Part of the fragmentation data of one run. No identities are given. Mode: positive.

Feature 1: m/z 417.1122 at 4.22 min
peaks <- data.frame(mass_to_charge = c(264.058, 228.034, 417.110, 246.044, 229.037, 398.074, 118.921, 161.098, 331.163, 206.091, 243.119, 265.052, 290.084, 385.022, 257.050, 315.107, 212.074, 326.057, 392.986, 123.083, 281.260, 359.221, 361.244, 188.960, 339.148, 343.035, 355.771, 172.063, 193.036, 202.054, 227.116, 414.331, 250.036, 380.133, 169.087, 280.104),
  I = c(999, 644, 627, 558, 131, 131, 126, 126, 126, 121, 114, 112, 109, 109, 97, 97, 89, 87, 87, 84, 84, 84, 84, 79, 79, 79, 79, 77, 74, 74, 74, 74, 72, 69, 67, 67))

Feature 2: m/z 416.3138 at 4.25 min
peaks <- data.frame(mass_to_charge = c(416.317, 299.137, 300.143, 271.144, 212.134, 254.107, 235.096, 182.080, 360.992, 199.023, 264.939, 413.065, 193.928, 226.076, 225.109, 257.132, 330.929, 153.070, 157.090, 239.126, 273.100, 218.100, 414.669, 253.135, 272.145, 193.050, 198.115, 280.077, 393.140, 170.082, 352.875, 389.109, 165.057, 187.083, 191.044, 300.086),
  I = c(999, 526, 389, 188, 65, 58, 54, 47, 46, 43, 43, 42, 41, 40, 38, 37, 37, 34, 34, 34, 34, 33, 32, 31, 31, 30, 30, 30, 30, 29, 29, 29, 28, 28, 28, 28))

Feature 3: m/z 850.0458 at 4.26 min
peaks <- data.frame(mass_to_charge = c(807.995, 850.039, 808.999, 639.403, 572.800, 175.045, 373.049, 703.165, 616.087, 679.370, 695.527, 838.791, 177.047, 632.934, 675.977, 80.946, 625.194, 565.978, 356.942, 249.902, 341.117, 351.010, 476.105, 659.827, 82.948, 196.977, 573.025, 682.363, 755.145, 371.990, 655.974, 208.941, 245.921, 266.072, 344.921, 566.082),
  I = c(999, 277, 156, 143, 141, 136, 125, 120, 117, 117, 117, 112, 110, 110, 107, 104, 102, 99, 97, 94, 94, 91, 91, 91, 89, 89, 89, 89, 89, 86, 86, 83, 83, 83, 83, 83))

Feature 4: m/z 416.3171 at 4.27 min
peaks <- data.frame(mass_to_charge = c(299.139, 416.315, 300.140, 185.096, 237.104, 271.144, 239.117, 278.101, 301.162, 308.046, 326.119, 294.054, 195.103, 212.133, 253.056, 120.098, 120.939, 389.006, 343.878, 187.152, 328.270, 141.050, 391.098, 327.939, 331.108, 190.087),
  I = c(999, 448, 292, 48, 48, 43, 41, 39, 39, 38, 38, 37, 36, 36, 36, 35, 34, 34, 33, 32, 32, 32, 32, 31, 31, 30))

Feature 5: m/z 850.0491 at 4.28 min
peaks <- data.frame(mass_to_charge = c(807.997, 808.995, 245.931, 675.992, 842.656, 222.095, 121.101, 850.050, 537.917, 153.985, 531.988, 563.986, 337.982, 732.136, 83.023, 211.091, 305.186, 330.843, 565.177, 583.985, 655.987, 328.967, 339.856, 502.008, 692.122, 86.980, 147.116, 631.027, 635.242, 173.081, 213.972, 277.181, 300.935, 382.776, 421.123, 460.988),
  I = c(999, 157, 130, 113, 113, 102, 99, 99, 97, 93, 93, 91, 88, 86, 84, 84, 80, 80, 77, 77, 77, 75, 75, 75, 75, 73, 73, 71, 71, 69, 69, 69, 69, 69, 69, 69))

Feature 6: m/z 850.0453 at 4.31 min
peaks <- data.frame(mass_to_charge = c(807.996, 808.974, 761.057, 342.960, 216.952, 394.250, 509.082, 125.028, 380.932, 419.131, 186.917, 480.169, 199.181, 225.930, 845.898, 354.778, 368.096, 568.120, 624.663, 657.089, 742.098, 220.888, 202.099, 366.020, 373.127, 711.568, 590.794, 699.092, 565.761, 724.604, 236.959, 183.070, 648.348, 80.945, 167.014, 262.941),
  I = c(999, 228, 203, 192, 170, 148, 141, 138, 138, 138, 134, 134, 130, 130, 130, 127, 127, 127, 127, 127, 127, 123, 119, 119, 119, 119, 116, 116, 112, 112, 109, 105, 105, 101, 101, 101))

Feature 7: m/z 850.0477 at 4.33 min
peaks <- data.frame(mass_to_charge = c(808.010, 809.003, 245.936, 850.042, 104.103, 212.913, 692.963, 810.012, 111.976, 177.101, 423.877, 429.941, 451.950, 485.014, 167.035, 714.479, 119.979, 245.973, 597.504, 755.692, 269.162, 315.894, 466.559, 220.092, 654.364, 675.980, 676.968, 171.064, 259.053, 414.118, 575.039, 602.155, 662.369, 246.921, 552.022, 577.627),
  I = c(999, 197, 180, 122, 89, 83, 83, 83, 81, 81, 81, 81, 81, 79, 77, 73, 70, 70, 70, 70, 68, 68, 68, 66, 66, 66, 66, 64, 64, 64, 64, 64, 64, 62, 62, 62))

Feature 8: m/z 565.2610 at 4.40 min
peaks <- data.frame(mass_to_charge = c(565.264, 184.074, 389.231, 349.228, 390.240, 295.153, 171.147, 544.163, 270.094, 255.968, 340.705, 519.256, 550.323, 145.063, 263.187, 391.710, 546.396, 104.105, 472.244, 328.134, 391.217, 463.763, 326.172, 344.171, 547.932, 562.131, 195.113, 321.236, 356.109, 361.049, 405.711, 412.212, 160.938, 88.069, 129.102, 327.206),
  I = c(999, 326, 282, 180, 180, 172, 164, 154, 138, 125, 123, 112, 110, 104, 102, 102, 102, 99, 99, 97, 97, 91, 89, 89, 89, 89, 86, 86, 86, 86, 86, 86, 83, 81, 81, 81))

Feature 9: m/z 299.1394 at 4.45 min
peaks <- data.frame(mass_to_charge = c(299.141, 271.142, 281.134, 227.046, 212.132, 283.108, 211.116, 225.100, 209.116, 234.044, 133.095, 157.092, 196.102, 227.087, 85.028, 131.004, 195.093, 242.115, 181.086, 187.149, 180.993, 186.985, 190.037, 269.214, 275.075, 212.096, 91.053, 97.067, 143.996, 176.017, 198.111, 253.132, 270.142, 284.130, 139.008, 141.061),
  I = c(999, 402, 264, 234, 221, 214, 188, 181, 152, 152, 145, 145, 139, 139, 135, 135, 129, 125, 122, 122, 119, 115, 115, 115, 115, 112, 109, 105, 105, 105, 105, 105, 105, 105, 102, 102))

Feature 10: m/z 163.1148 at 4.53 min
peaks <- data.frame(mass_to_charge = c(145.106, 116.002, 149.065, 163.117, 125.053, 107.051, 102.090, 137.027, 140.068),
  I = c(999, 853, 853, 770, 728, 583, 562, 312, 229))

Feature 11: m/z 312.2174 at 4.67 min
peaks <- data.frame(mass_to_charge = c(85.030, 310.204, 157.051, 134.106, 109.103, 144.100, 260.043, 79.055, 165.093, 271.056, 191.020, 207.092, 202.108, 263.094, 219.024, 251.119, 252.184, 103.037, 130.997, 173.005, 184.104, 256.096, 255.048, 132.058, 178.085, 297.132, 279.231, 250.807, 255.074, 293.044, 174.885, 207.003, 294.220, 185.046, 222.012, 157.102),
  I = c(999, 540, 401, 379, 357, 314, 314, 299, 299, 299, 277, 277, 270, 270, 263, 263, 263, 255, 255, 255, 255, 255, 248, 241, 233, 233, 226, 212, 212, 212, 204, 204, 204, 190, 190, 182))

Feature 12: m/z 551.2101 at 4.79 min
peaks <- data.frame(mass_to_charge = c(551.214, 375.181, 527.000, 483.227, 375.220, 485.025, 507.980, 376.190, 529.186, 158.019, 350.822, 97.066, 337.084, 391.035, 432.109, 452.187, 244.958, 460.879, 307.142, 336.257, 357.051, 287.278, 314.867, 331.192, 415.314, 454.277, 115.054, 268.918, 409.008, 415.958, 481.122, 529.675, 142.074, 490.193, 509.245, 549.261),
  I = c(999, 642, 217, 177, 163, 156, 156, 150, 146, 139, 139, 133, 129, 129, 129, 129, 126, 122, 119, 119, 119, 116, 116, 116, 116, 116, 112, 112, 112, 112, 112, 112, 109, 109, 109, 109))

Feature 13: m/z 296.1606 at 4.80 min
peaks <- data.frame(mass_to_charge = c(296.162, 165.067, 137.073, 245.226, 253.108, 250.154, 281.143, 193.086, 240.131, 282.128, 277.155, 191.113, 229.074, 97.063, 82.981, 259.163, 217.070, 230.034, 237.118, 154.039, 277.216, 278.154, 224.099, 189.095, 239.091, 256.166, 86.089, 264.915, 165.100, 222.075, 134.956, 179.072, 217.121, 236.925, 198.018, 222.165),
  I = c(999, 419, 383, 328, 292, 230, 211, 193, 193, 168, 164, 157, 157, 146, 135, 135, 124, 124, 124, 120, 120, 120, 117, 109, 109, 109, 106, 106, 102, 102, 98, 95, 95, 91, 84, 84))

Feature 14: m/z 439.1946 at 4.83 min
peaks <- data.frame(mass_to_charge = c(217.032, 439.199, 245.152, 199.019, 202.109, 356.199, 273.132, 200.032, 238.911, 401.145, 216.049, 271.003, 150.920, 357.131, 297.042, 223.104, 313.205, 381.018, 416.125, 193.136, 256.953, 277.181, 316.202, 339.224, 380.766, 405.045, 163.075, 165.104, 296.105, 373.078, 375.086, 207.019, 313.065, 358.066, 246.160, 314.144),
  I = c(999, 533, 503, 291, 224, 183, 179, 171, 164, 164, 157, 157, 153, 153, 145, 142, 134, 134, 134, 130, 130, 130, 130, 130, 130, 130, 127, 127, 127, 127, 127, 123, 119, 116, 112, 112))

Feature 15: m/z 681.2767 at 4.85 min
peaks <- data.frame(mass_to_charge = c(299.139, 429.160, 430.160, 300.142, 239.115, 271.142, 351.132, 301.145, 224.104, 632.236, 226.111, 650.239, 649.265, 240.122, 249.285, 345.142, 293.063, 377.169, 444.063, 411.162, 456.127, 528.201, 287.114, 300.983, 530.216, 152.066, 254.125, 270.130, 443.039, 548.258, 302.033, 604.249, 88.039, 211.132, 225.144, 324.148),
  I = c(999, 682, 257, 184, 170, 163, 149, 139, 118, 114, 112, 110, 108, 101, 101, 101, 99, 97, 95, 93, 93, 93, 91, 89, 89, 87, 87, 87, 87, 85, 83, 83, 79, 79, 77, 77))

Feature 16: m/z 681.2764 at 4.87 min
peaks <- data.frame(mass_to_charge = c(429.163, 299.141, 430.172, 300.143, 225.102, 681.278, 369.140, 649.236, 255.123, 325.160, 412.163, 261.103, 370.160, 441.251, 585.585, 607.957, 341.110, 195.072, 581.950, 224.101, 377.120, 438.989, 193.078, 560.310, 462.103, 149.894, 207.107, 350.042, 555.148, 118.066, 327.138, 381.175, 574.502, 283.141, 386.427, 124.075),
  I = c(999, 838, 373, 331, 146, 110, 104, 98, 81, 79, 76, 75, 72, 72, 70, 70, 69, 67, 66, 64, 64, 64, 63, 63, 62, 60, 60, 60, 60, 59, 59, 59, 59, 57, 57, 56))

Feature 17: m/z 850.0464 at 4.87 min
peaks <- data.frame(mass_to_charge = c(807.997, 808.997, 675.975, 299.928, 331.108, 173.130, 129.107, 488.245, 464.020, 110.072, 222.125, 228.921, 336.935, 227.903, 239.117, 418.933, 797.038, 182.967, 267.111, 297.936, 561.055, 716.088, 85.864, 510.205, 647.875, 754.189, 366.123, 416.989, 481.281, 249.091, 382.205, 274.096, 670.889, 773.873, 273.905, 294.070),
  I = c(999, 196, 117, 102, 91, 76, 70, 67, 64, 62, 61, 61, 61, 59, 59, 59, 59, 56, 56, 56, 56, 56, 55, 55, 55, 55, 53, 53, 53, 52, 52, 50, 50, 50, 49, 49))

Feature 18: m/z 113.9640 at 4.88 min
peaks <- data.frame(mass_to_charge = c(113.964, 90.947),
  I = c(999, 282))

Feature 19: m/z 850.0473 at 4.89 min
peaks <- data.frame(mass_to_charge = c(807.999, 809.016, 816.309, 807.878, 245.937, 846.311, 818.935, 836.273, 449.002, 149.941, 76.042, 130.090, 241.102, 412.296, 232.156, 678.180, 192.077, 314.171, 834.923, 718.939, 399.134, 468.247, 621.186, 626.299, 293.175, 347.997, 247.010, 427.251, 488.985, 810.250, 527.109, 233.975, 318.121, 415.137, 448.904, 558.750),
  I = c(999, 188, 153, 146, 133, 118, 116, 116, 111, 109, 107, 103, 103, 103, 98, 98, 96, 96, 96, 94, 90, 90, 90, 90, 85, 79, 77, 77, 77, 77, 74, 72, 72, 72, 72, 72))

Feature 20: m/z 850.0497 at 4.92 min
peaks <- data.frame(mass_to_charge = c(808.003, 245.934, 846.970, 290.936, 583.239, 451.969, 804.065, 808.991, 142.938, 311.135, 422.110, 737.244, 211.145, 374.868, 543.827, 183.150, 664.306, 96.082, 770.656, 356.154, 586.332, 592.284, 808.063, 167.084, 538.169, 173.991, 352.795, 564.943, 811.557, 117.041, 147.112, 249.127, 603.081, 170.075, 257.128, 543.961),
  I = c(999, 246, 170, 167, 149, 146, 146, 146, 144, 141, 141, 141, 138, 132, 132, 129, 129, 126, 126, 123, 123, 123, 123, 120, 120, 111, 108, 108, 108, 105, 105, 105, 105, 103, 103, 103))

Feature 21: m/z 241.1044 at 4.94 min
peaks <- data.frame(mass_to_charge = c(241.106, 201.009, 220.082, 118.037, 85.103, 181.233, 98.985, 135.118, 237.026, 201.057, 223.129, 195.057, 199.072, 99.137, 123.118, 141.018, 189.168, 123.856, 225.043, 162.123, 133.101, 182.066),
  I = c(999, 202, 147, 132, 127, 118, 112, 112, 112, 104, 101, 98, 95, 89, 89, 89, 86, 78, 72, 63, 49, 35))

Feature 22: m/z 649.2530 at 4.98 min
peaks <- data.frame(mass_to_charge = c(325.120, 299.140, 514.183, 629.278, 647.273, 342.156, 326.136, 630.258, 617.254, 616.227, 647.301, 251.107, 243.113, 493.317, 302.138, 302.163, 282.101, 515.182, 649.258, 504.193, 439.540, 205.074, 445.190, 253.098, 167.073, 231.112, 423.079, 614.276, 615.248, 173.060, 249.103, 253.142, 228.095, 285.912, 355.194, 470.062),
  I = c(999, 642, 361, 337, 337, 329, 301, 265, 261, 253, 249, 245, 229, 229, 225, 213, 209, 209, 205, 201, 197, 193, 177, 173, 169, 169, 169, 165, 165, 160, 160, 160, 156, 156, 156, 152))

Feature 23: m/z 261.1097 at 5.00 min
peaks <- data.frame(mass_to_charge = c(261.106, 110.032, 168.000, 200.975, 249.012, 183.111, 217.090, 227.104, 151.075, 241.068, 84.960, 161.022, 186.990, 201.865, 138.061, 194.881),
  I = c(999, 201, 172, 172, 168, 164, 143, 135, 131, 123, 106, 102, 98, 94, 61, 53))

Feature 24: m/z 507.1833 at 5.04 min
peaks <- data.frame(mass_to_charge = c(443.142, 343.141, 213.966, 333.212, 425.139, 461.143, 136.920, 444.136, 464.124, 484.154, 160.902, 251.004, 131.031, 286.101, 423.233, 328.109, 445.141, 389.072, 198.139, 398.095, 253.180, 121.103, 466.161, 175.109, 258.025, 399.168, 123.082, 256.086, 240.123, 360.154, 212.123, 436.099, 441.107, 138.089, 263.054, 131.972),
  I = c(999, 407, 352, 318, 275, 275, 263, 225, 225, 217, 197, 178, 174, 174, 174, 170, 166, 163, 159, 159, 155, 151, 151, 143, 143, 143, 139, 139, 135, 135, 132, 132, 132, 128, 128, 124))

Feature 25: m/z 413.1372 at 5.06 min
peaks <- data.frame(mass_to_charge = c(142.938, 413.131, 226.132, 153.130, 329.957, 402.708, 214.171, 213.166, 84.079, 205.085, 369.182, 197.136, 213.113, 223.095, 140.111, 267.220, 379.243, 411.213, 229.064, 113.099, 399.054, 193.080, 226.964, 345.243, 149.090, 299.125, 190.133, 273.171, 188.015, 254.199, 295.187, 343.134, 339.220, 354.201, 377.049, 393.297),
  I = c(999, 223, 153, 137, 132, 132, 124, 113, 110, 105, 105, 102, 102, 102, 97, 97, 97, 94, 91, 89, 89, 86, 86, 86, 83, 83, 81, 81, 78, 78, 78, 78, 75, 72, 70, 70))

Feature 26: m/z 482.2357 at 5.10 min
peaks <- data.frame(mass_to_charge = c(151.074, 289.179, 104.106, 175.073, 217.083, 288.076, 291.080, 371.132, 184.068, 308.201, 152.075, 218.090, 468.987, 312.989, 337.190, 268.233, 428.907, 80.949, 141.071, 399.011, 253.194, 467.186, 170.903, 272.111, 337.294, 156.090, 193.016, 303.261, 464.869, 480.208, 378.939, 429.198, 105.019, 274.972, 374.382, 292.083),
  I = c(999, 298, 256, 224, 177, 165, 165, 165, 150, 139, 130, 124, 124, 121, 121, 118, 112, 109, 106, 106, 103, 100, 97, 97, 97, 94, 94, 94, 94, 94, 91, 91, 88, 88, 88, 85))

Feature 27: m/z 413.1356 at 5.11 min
peaks <- data.frame(mass_to_charge = c(142.938, 411.201, 185.133, 133.098, 360.132, 171.011, 327.234, 301.073, 213.166, 184.080, 351.158, 83.047, 222.143, 249.027, 110.977, 257.107, 181.097, 373.093, 216.966, 209.942, 337.166, 373.188, 197.130, 254.200, 304.840, 114.028, 198.139, 284.967, 331.175, 243.176, 183.122, 169.097, 215.172, 253.193, 411.252, 145.065),
  I = c(999, 368, 288, 283, 239, 219, 219, 214, 199, 194, 194, 184, 179, 179, 174, 174, 169, 169, 164, 159, 159, 159, 154, 154, 149, 144, 144, 144, 144, 139, 134, 129, 129, 124, 124, 119))

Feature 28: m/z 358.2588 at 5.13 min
peaks <- data.frame(mass_to_charge = c(358.256, 85.027, 191.091, 136.077, 299.185, 109.098, 300.114, 220.976, 124.072, 180.156, 109.066, 268.069, 197.154, 257.171, 327.139, 213.008, 219.042, 246.057, 248.955, 281.173, 173.128, 338.140, 144.102, 146.095, 280.987, 130.067, 210.090, 215.125, 189.100, 270.049, 308.107, 343.145, 301.125, 352.060, 223.148, 233.124),
  I = c(999, 255, 156, 140, 126, 123, 112, 110, 107, 107, 99, 99, 96, 93, 93, 90, 90, 88, 88, 88, 85, 85, 77, 77, 77, 74, 74, 74, 71, 71, 71, 71, 60, 57, 55, 52))

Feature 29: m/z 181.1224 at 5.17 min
peaks <- data.frame(mass_to_charge = c(181.126, 164.119, 115.962, 156.142, 79.052, 99.006, 123.074, 141.956, 119.088, 123.115, 139.949, 163.113, 163.060, 124.079, 123.043, 149.996),
  I = c(999, 177, 161, 138, 129, 129, 116, 106, 103, 103, 103, 100, 87, 80, 61, 39))

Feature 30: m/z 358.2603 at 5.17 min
peaks <- data.frame(mass_to_charge = c(358.255, 258.095, 287.910, 182.096, 152.051, 191.084, 225.005, 133.099, 145.103, 79.052, 99.985, 347.678, 252.864, 85.027, 187.081, 303.172, 317.169, 98.972, 240.130, 86.033, 193.115, 321.224, 101.014, 137.131, 162.056, 190.124, 181.085, 264.992, 161.010, 250.981, 219.118, 276.958, 143.086, 95.081, 279.242, 356.279),
  I = c(999, 203, 180, 150, 135, 135, 126, 120, 120, 117, 117, 117, 111, 108, 108, 105, 105, 102, 102, 99, 99, 99, 96, 96, 96, 96, 93, 93, 84, 84, 81, 78, 75, 72, 69, 69))

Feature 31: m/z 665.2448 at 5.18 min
peaks <- data.frame(mass_to_charge = c(188.071, 315.136, 315.099, 333.118, 233.086, 205.098, 187.088, 287.109, 317.146, 316.144, 334.120, 297.112, 335.102, 443.151, 645.320, 300.141, 280.116, 216.124, 270.117, 252.774, 269.104, 195.088, 449.858, 618.483, 259.201, 338.941, 375.120, 408.152, 630.217, 197.069, 145.078, 189.118, 641.297, 213.114, 224.094, 650.675),
  I = c(999, 924, 374, 346, 302, 290, 260, 208, 205, 152, 149, 141, 141, 141, 141, 133, 130, 125, 122, 116, 116, 113, 113, 113, 111, 111, 111, 111, 111, 105, 102, 102, 102, 100, 100, 100))

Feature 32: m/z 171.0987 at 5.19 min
peaks <- data.frame(mass_to_charge = c(171.099, 131.928, 145.079, 105.038, 125.991, 128.986, 84.961, 111.081, 113.964, 111.114),
  I = c(999, 234, 142, 133, 125, 106, 93, 82, 76, 30))

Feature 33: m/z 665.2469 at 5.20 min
peaks <- data.frame(mass_to_charge = c(333.109, 315.097, 233.093, 188.070, 315.133, 316.135, 187.087, 443.154, 629.232, 461.155, 622.024, 241.091, 177.106, 287.138, 334.105, 161.105, 237.064, 163.145, 231.074, 342.060, 274.258, 442.155, 205.095, 211.927, 232.091, 424.239, 593.092, 162.077, 147.060, 313.116, 317.137, 572.208, 281.123, 623.270, 261.087, 371.076),
  I = c(999, 866, 758, 710, 647, 644, 311, 285, 247, 225, 200, 197, 181, 181, 181, 165, 159, 152, 152, 152, 143, 140, 133, 133, 133, 133, 133, 130, 127, 127, 127, 127, 124, 120, 117, 117))

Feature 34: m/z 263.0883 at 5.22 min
peaks <- data.frame(mass_to_charge = c(263.092, 196.097, 125.026, 239.090, 240.962, 196.178, 198.070, 181.064, 100.993, 132.969, 216.967, 127.076, 169.087, 147.076),
  I = c(999, 160, 118, 111, 106, 104, 91, 81, 79, 76, 72, 67, 62, 32))

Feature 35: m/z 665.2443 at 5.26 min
peaks <- data.frame(mass_to_charge = c(333.110, 205.096, 315.112, 299.133, 129.100, 316.138, 444.147, 301.118, 188.071, 560.048, 660.982, 255.215, 493.192, 190.105, 257.213, 529.187, 643.355, 648.378, 437.185, 253.101, 136.932, 415.177, 106.046, 267.117, 204.090, 348.946, 116.035, 223.127, 427.154, 517.109, 587.244, 163.883, 291.982, 607.267, 483.121, 169.020),
  I = c(999, 368, 330, 325, 292, 292, 292, 288, 254, 245, 240, 236, 221, 217, 217, 217, 217, 217, 203, 198, 193, 189, 184, 184, 179, 179, 174, 174, 174, 174, 174, 170, 170, 170, 165, 160))

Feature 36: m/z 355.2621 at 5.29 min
peaks <- data.frame(mass_to_charge = c(355.267, 213.163, 353.188, 136.119, 297.019, 185.174, 337.195, 135.116, 143.085, 164.091, 138.065, 322.193, 241.134, 207.945, 132.102, 157.103, 187.143, 192.101, 213.129, 182.094, 247.173, 279.112, 81.071, 119.090, 131.087, 145.054, 147.031, 209.121, 205.853, 281.183, 329.655, 189.087, 193.126, 198.087, 263.159, 299.233),
  I = c(999, 254, 168, 144, 138, 127, 122, 114, 114, 114, 111, 108, 106, 103, 100, 100, 100, 100, 97, 95, 95, 92, 89, 89, 89, 89, 89, 89, 87, 87, 87, 84, 84, 84, 84, 84))

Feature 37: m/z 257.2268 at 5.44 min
peaks <- data.frame(mass_to_charge = c(257.228, 147.116, 161.131, 159.119, 239.168, 99.013, 185.013, 213.139, 165.019, 189.168, 149.131, 223.049, 97.064, 121.102, 133.102, 247.059, 109.113, 196.124, 197.115, 138.126, 193.025, 107.082, 83.088),
  I = c(999, 438, 140, 102, 97, 91, 85, 85, 83, 83, 79, 79, 73, 71, 71, 65, 63, 63, 55, 49, 43, 28, 26))

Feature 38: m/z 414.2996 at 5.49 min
peaks <- data.frame(mass_to_charge = c(414.296, 339.271, 189.162, 216.185, 321.256, 213.990, 215.182, 412.279, 289.260, 243.211, 291.081, 212.126, 110.972, 119.089, 187.121, 315.178, 182.037, 293.194, 76.039, 135.099, 145.082, 158.080, 255.222, 325.200, 340.266, 367.001, 377.278, 97.104, 344.168, 105.068, 147.118, 149.059, 199.109, 339.114, 396.157, 197.132),
  I = c(999, 453, 263, 212, 197, 181, 174, 171, 168, 152, 149, 136, 133, 133, 130, 127, 120, 117, 114, 111, 111, 111, 111, 111, 108, 108, 108, 105, 105, 101, 101, 101, 101, 101, 101, 98))

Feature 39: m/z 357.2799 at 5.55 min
peaks <- data.frame(mass_to_charge = c(357.282, 85.029, 355.262, 81.071, 121.100, 341.250, 105.072, 161.134, 177.166, 215.181, 135.118, 301.193, 121.066, 145.052, 243.174, 210.151, 249.186, 101.074, 108.092, 95.082, 268.221, 233.157, 83.086, 148.121, 175.148, 256.084, 316.095, 146.107, 209.151, 355.097, 99.082, 213.784, 339.101, 256.906, 185.132, 155.104),
  I = c(999, 593, 234, 225, 223, 203, 192, 164, 159, 159, 150, 131, 117, 117, 117, 114, 114, 111, 111, 109, 109, 106, 103, 103, 103, 103, 103, 97, 97, 97, 95, 95, 95, 92, 89, 83))

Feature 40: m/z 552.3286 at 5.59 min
peaks <- data.frame(mass_to_charge = c(552.333, 184.073, 454.287, 307.243, 159.115, 104.107, 534.336, 343.264, 184.096, 141.015, 459.236, 161.128, 338.232, 534.302, 105.104, 357.290, 376.156, 255.207, 351.074, 255.169, 407.103, 123.143, 229.160, 324.931, 338.032, 509.200, 541.997, 86.094, 451.035, 537.008, 121.099, 209.086, 229.195, 275.169, 333.960, 471.224),
  I = c(999, 658, 533, 338, 257, 239, 239, 235, 231, 213, 169, 154, 154, 154, 151, 151, 151, 147, 147, 136, 136, 132, 132, 132, 132, 132, 132, 129, 125, 125, 121, 121, 121, 121, 121, 121))

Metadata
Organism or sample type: Homo sapiens
Mass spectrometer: maXis 4G
Preparation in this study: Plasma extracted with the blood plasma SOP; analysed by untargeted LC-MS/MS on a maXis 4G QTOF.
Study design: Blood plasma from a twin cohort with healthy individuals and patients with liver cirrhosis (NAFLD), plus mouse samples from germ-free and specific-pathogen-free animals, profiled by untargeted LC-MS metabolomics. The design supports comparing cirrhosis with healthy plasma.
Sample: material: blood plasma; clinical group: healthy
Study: Nobel twin study blood plasma
